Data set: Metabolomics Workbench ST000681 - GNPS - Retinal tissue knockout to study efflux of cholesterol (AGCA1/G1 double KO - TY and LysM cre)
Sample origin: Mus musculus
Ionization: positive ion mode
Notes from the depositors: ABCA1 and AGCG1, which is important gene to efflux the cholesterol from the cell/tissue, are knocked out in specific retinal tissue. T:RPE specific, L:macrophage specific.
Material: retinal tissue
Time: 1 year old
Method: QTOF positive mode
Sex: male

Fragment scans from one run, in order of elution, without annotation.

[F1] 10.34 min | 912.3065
{"peaks": {"551.499": 10, "575.503": 13, "577.520": 24, "578.520": 32, "606.846": 15, "607.852": 188, "608.858": 209, "609.865": 164, "610.871": 115, "611.878": 119, "612.884": 70, "613.890": 27, "625.521": 12, "626.522": 21, "848.770": 37, "882.761": 21, "898.785": 11, "899.788": 241, "912.313": 999}}

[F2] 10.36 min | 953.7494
{"peaks": {"603.532": 91, "627.535": 121, "912.315": 126, "931.772": 58, "948.799": 999, "953.749": 997}}

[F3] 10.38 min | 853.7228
{"peaks": {"369.351": 62, "509.457": 36, "523.471": 87, "537.485": 483, "551.505": 241, "565.519": 90, "810.593": 238, "810.753": 743, "853.720": 999}}

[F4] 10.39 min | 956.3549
{"peaks": {"59.064": 67, "551.505": 30, "575.503": 130, "577.518": 110, "601.519": 156, "603.534": 17, "857.754": 24, "874.788": 397, "956.360": 999}}

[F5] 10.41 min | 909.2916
{"peaks": {"577.517": 45, "601.520": 325, "603.534": 177, "604.834": 97, "605.841": 129, "606.849": 122, "607.856": 116, "608.860": 99, "609.864": 82, "610.867": 67, "611.880": 37, "613.891": 33, "627.538": 43, "883.776": 60, "900.802": 683, "909.298": 999}}

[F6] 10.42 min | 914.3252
{"peaks": {"608.862": 55, "609.867": 435, "610.873": 466, "611.879": 374, "612.886": 228, "613.892": 101, "909.298": 48, "914.326": 999}}

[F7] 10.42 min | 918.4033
{"peaks": {"611.900": 76, "612.886": 385, "613.891": 999, "614.899": 361, "615.523": 62, "615.896": 85, "915.426": 46}}

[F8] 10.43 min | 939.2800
{"peaks": {"612.888": 174, "613.893": 999, "614.899": 182, "918.345": 104, "939.282": 886}}

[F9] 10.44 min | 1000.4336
{"peaks": {"613.894": 130, "655.563": 115, "918.277": 43, "939.279": 999, "986.412": 850, "1000.425": 191}}

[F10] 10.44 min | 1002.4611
{"peaks": {"613.891": 68, "651.534": 49, "655.563": 190, "699.535": 46, "918.276": 62, "920.298": 96, "939.272": 757, "983.809": 45, "986.414": 567, "1000.297": 240, "1000.438": 222, "1000.833": 999}}

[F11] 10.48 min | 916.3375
{"peaks": {"610.871": 45, "611.879": 394, "612.885": 357, "613.891": 148, "614.891": 19, "916.337": 999}}

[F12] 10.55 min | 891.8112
{"peaks": {"575.502": 115, "577.519": 999, "579.534": 89, "603.536": 607, "876.804": 700, "891.812": 299}}

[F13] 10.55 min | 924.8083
{"peaks": {"575.503": 104, "577.518": 999, "579.536": 183, "603.530": 631, "876.794": 964, "891.804": 865}}

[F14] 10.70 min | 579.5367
{"peaks": {"301.142": 999, "413.269": 43, "579.536": 284}}

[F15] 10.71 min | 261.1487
{"peaks": {"59.067": 533, "94.857": 147, "98.974": 703, "116.991": 218, "123.079": 168, "132.135": 232, "140.002": 597, "141.006": 494, "150.063": 247, "155.078": 188, "157.034": 253, "158.011": 999, "158.972": 254, "158.997": 382, "159.021": 175, "159.034": 557, "160.046": 558, "176.020": 335, "177.001": 570, "177.032": 268, "177.050": 470, "178.012": 269, "178.050": 673, "190.153": 278, "195.013": 740, "196.014": 212, "196.031": 283, "196.056": 371, "201.059": 608, "201.082": 250, "204.104": 288, "219.067": 523, "226.177": 266, "235.053": 155, "242.974": 688, "261.151": 856}}

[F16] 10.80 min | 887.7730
{"peaks": {"601.515": 41, "871.770": 999, "883.772": 576}}

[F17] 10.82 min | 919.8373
{"peaks": {"579.535": 84, "907.835": 238, "909.748": 48, "909.844": 999, "919.842": 121}}

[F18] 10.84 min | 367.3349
{"peaks": {"88.114": 999, "89.117": 380, "367.338": 250}}

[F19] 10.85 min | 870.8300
{"peaks": {"301.142": 42, "579.534": 399, "580.535": 118, "581.540": 285, "582.543": 396, "583.546": 251, "870.828": 999}}

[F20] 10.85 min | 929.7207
{"peaks": {"579.536": 71, "580.538": 136, "581.541": 356, "582.543": 499, "583.546": 327, "870.831": 999, "871.767": 400, "929.726": 751}}

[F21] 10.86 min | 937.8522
{"peaks": {"72.047": 58, "88.114": 999, "89.073": 241, "89.117": 99, "579.532": 448, "591.573": 181, "592.575": 79, "866.818": 67, "870.830": 184, "871.773": 502, "878.816": 83, "929.732": 419}}

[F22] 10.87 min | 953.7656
{"peaks": {"579.531": 43, "871.771": 999, "936.886": 206, "937.889": 709, "953.774": 834}}

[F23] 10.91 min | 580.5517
{"peaks": {"301.142": 995, "302.145": 999}}

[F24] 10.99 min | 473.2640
{"peaks": {"59.063": 528, "165.091": 157, "229.192": 43, "233.224": 41, "239.142": 83, "239.218": 56, "243.213": 59, "266.981": 57, "301.139": 209, "313.192": 41, "352.233": 43, "368.979": 112, "369.205": 96, "369.238": 173, "369.272": 48, "369.352": 929, "369.434": 44, "371.168": 41, "413.271": 45, "427.881": 46, "429.112": 42, "429.231": 999, "429.309": 120, "429.331": 44, "429.370": 478, "429.394": 88, "473.259": 894}}

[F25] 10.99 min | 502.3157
{"peaks": {"88.113": 220, "133.089": 50, "301.146": 108, "359.202": 57, "369.234": 41, "369.350": 421, "413.254": 65, "413.273": 45, "429.141": 41, "429.228": 202, "429.251": 131, "429.287": 65, "429.304": 49, "429.373": 213, "473.264": 999, "473.344": 206, "473.390": 69, "485.354": 63, "502.314": 380}}

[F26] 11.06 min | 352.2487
{"peaks": {"74.099": 999, "130.161": 86, "238.155": 45, "238.167": 55, "243.211": 105}}

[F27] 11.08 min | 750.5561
{"peaks": {"369.353": 999, "478.390": 109, "656.637": 130, "750.552": 322}}

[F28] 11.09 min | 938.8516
{"peaks": {"369.352": 924, "478.394": 98, "593.600": 62, "656.628": 134, "750.556": 999, "938.851": 310}}

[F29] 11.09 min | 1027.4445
{"peaks": {"369.354": 668, "478.379": 44, "593.587": 291, "634.932": 314, "637.564": 43, "656.636": 173, "750.483": 46, "750.557": 999, "938.855": 946, "939.282": 47, "1027.435": 358}}

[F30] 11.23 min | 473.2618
{"peaks": {"59.063": 173, "369.353": 999, "413.272": 51, "473.265": 548}}
